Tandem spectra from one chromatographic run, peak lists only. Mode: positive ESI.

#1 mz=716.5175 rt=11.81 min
(158.993 0.19)|(176.067 0.14)|(242.120 0.12)|(304.255 0.12)|(347.133 0.17)|(392.956 0.08)|(421.290 0.08)|(437.200 0.13)|(438.952 0.11)|(445.959 0.09)|(461.076 0.20)|(461.233 0.11)|(538.299 0.15)|(573.483 0.13)|(575.711 0.09)|(577.511 0.11)|(583.284 0.11)|(583.363 0.07)|(621.466 0.07)|(622.029 0.09)|(637.033 0.15)|(673.541 0.10)|(695.590 0.11)|(696.570 0.16)|(713.560 0.08)|(714.403 0.15)|(714.574 0.09)|(716.515 1.00)

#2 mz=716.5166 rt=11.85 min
(117.086 0.22)|(172.039 0.28)|(255.063 0.23)|(297.972 0.24)|(299.160 0.23)|(365.137 0.29)|(384.966 0.20)|(395.141 0.31)|(429.272 0.23)|(461.238 0.23)|(500.090 0.20)|(504.325 0.19)|(573.478 0.23)|(610.993 0.14)|(619.461 0.13)|(622.520 0.33)|(645.215 0.25)|(647.443 0.22)|(647.488 0.19)|(650.418 0.24)|(652.959 0.14)|(654.015 0.20)|(672.975 0.15)|(673.040 0.15)|(677.014 0.56)|(691.002 0.19)|(714.512 0.17)|(716.514 1.00)

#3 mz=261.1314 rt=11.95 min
(106.976 0.15)|(134.077 0.12)|(175.131 0.08)|(199.150 0.15)|(203.110 0.08)|(210.889 0.10)|(218.068 0.11)|(261.130 1.00)

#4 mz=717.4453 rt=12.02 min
(124.936 0.39)|(142.949 0.20)|(156.991 0.05)|(195.001 0.04)|(281.190 0.05)|(312.037 0.04)|(375.962 0.05)|(433.251 0.06)|(433.304 0.50)|(434.305 0.15)|(435.314 0.07)|(436.352 0.05)|(437.202 0.32)|(438.207 0.13)|(461.144 0.07)|(461.202 1.00)|(462.202 0.16)|(463.214 0.07)|(476.264 0.05)|(481.223 0.05)|(506.341 0.05)|(577.522 0.12)|(599.503 0.04)|(713.486 0.05)|(714.561 0.05)|(714.658 0.05)|(715.586 0.08)|(717.446 0.75)

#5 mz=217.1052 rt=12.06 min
(110.094 0.10)|(133.932 0.13)|(157.073 0.05)|(160.120 0.09)|(160.148 0.05)|(161.131 0.08)|(176.119 0.09)|(217.106 1.00)

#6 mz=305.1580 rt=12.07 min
(137.106 0.06)|(222.193 0.11)|(287.126 0.09)|(289.909 0.05)|(303.139 0.08)|(305.157 1.00)

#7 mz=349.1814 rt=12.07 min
(240.966 0.19)|(276.153 0.10)|(347.164 0.21)|(349.183 1.00)

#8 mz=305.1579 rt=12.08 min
(233.906 0.06)|(303.135 0.11)|(305.159 1.00)

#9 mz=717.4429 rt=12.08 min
(135.118 0.13)|(142.951 0.12)|(184.888 0.13)|(381.165 0.08)|(433.315 0.36)|(434.314 0.16)|(435.303 0.09)|(437.207 0.62)|(438.209 0.09)|(447.273 0.08)|(454.199 0.11)|(461.203 0.40)|(462.208 0.15)|(520.239 0.10)|(547.037 0.08)|(549.470 0.08)|(577.537 0.12)|(615.487 0.06)|(621.504 0.07)|(647.381 0.13)|(651.424 0.07)|(659.558 0.05)|(669.336 0.11)|(679.004 0.07)|(713.632 0.06)|(714.980 0.12)|(715.529 0.09)|(717.444 1.00)

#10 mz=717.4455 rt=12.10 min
(124.118 0.09)|(124.935 0.16)|(140.068 0.07)|(140.961 0.09)|(164.014 0.13)|(233.094 0.14)|(266.022 0.06)|(306.153 0.08)|(383.110 0.08)|(399.169 0.08)|(433.336 0.12)|(434.323 0.05)|(437.195 0.20)|(461.195 0.32)|(462.216 0.05)|(463.012 0.07)|(463.243 0.11)|(547.256 0.08)|(563.448 0.07)|(601.471 0.07)|(602.741 0.08)|(615.499 0.14)|(630.314 0.08)|(652.975 0.08)|(675.028 0.05)|(715.395 0.06)|(715.507 0.06)|(717.438 1.00)

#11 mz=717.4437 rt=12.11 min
(124.940 0.17)|(149.131 0.08)|(158.961 0.04)|(230.986 0.05)|(300.085 0.07)|(424.122 0.05)|(432.996 0.05)|(433.273 0.05)|(434.305 0.05)|(437.201 0.14)|(439.319 0.04)|(449.151 0.06)|(461.202 0.33)|(464.048 0.05)|(504.978 0.04)|(575.510 0.05)|(577.515 0.09)|(623.487 0.05)|(627.019 0.05)|(647.518 0.05)|(651.022 0.07)|(651.955 0.07)|(669.379 0.05)|(673.500 0.05)|(676.984 0.04)|(715.210 0.06)|(715.541 0.07)|(717.440 1.00)

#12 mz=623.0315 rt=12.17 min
(184.966 0.04)|(208.968 0.04)|(212.919 0.04)|(245.940 0.05)|(269.935 0.05)|(289.944 0.07)|(291.939 0.07)|(309.949 0.04)|(329.960 0.07)|(331.951 0.12)|(351.958 0.09)|(353.962 0.06)|(373.962 0.06)|(393.971 0.33)|(395.963 0.05)|(413.977 0.18)|(415.977 0.13)|(455.988 0.28)|(475.990 0.26)|(477.988 0.49)|(478.986 0.10)|(495.999 0.05)|(540.005 0.89)|(540.083 0.06)|(541.009 0.14)|(558.018 0.34)|(559.020 0.09)|(623.031 1.00)

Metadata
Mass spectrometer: maXis
Method: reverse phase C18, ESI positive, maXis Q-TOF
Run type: blank
Data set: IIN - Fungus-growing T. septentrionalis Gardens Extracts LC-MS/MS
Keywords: Trachymyrmex septentrionalis, Fungus-growing ants
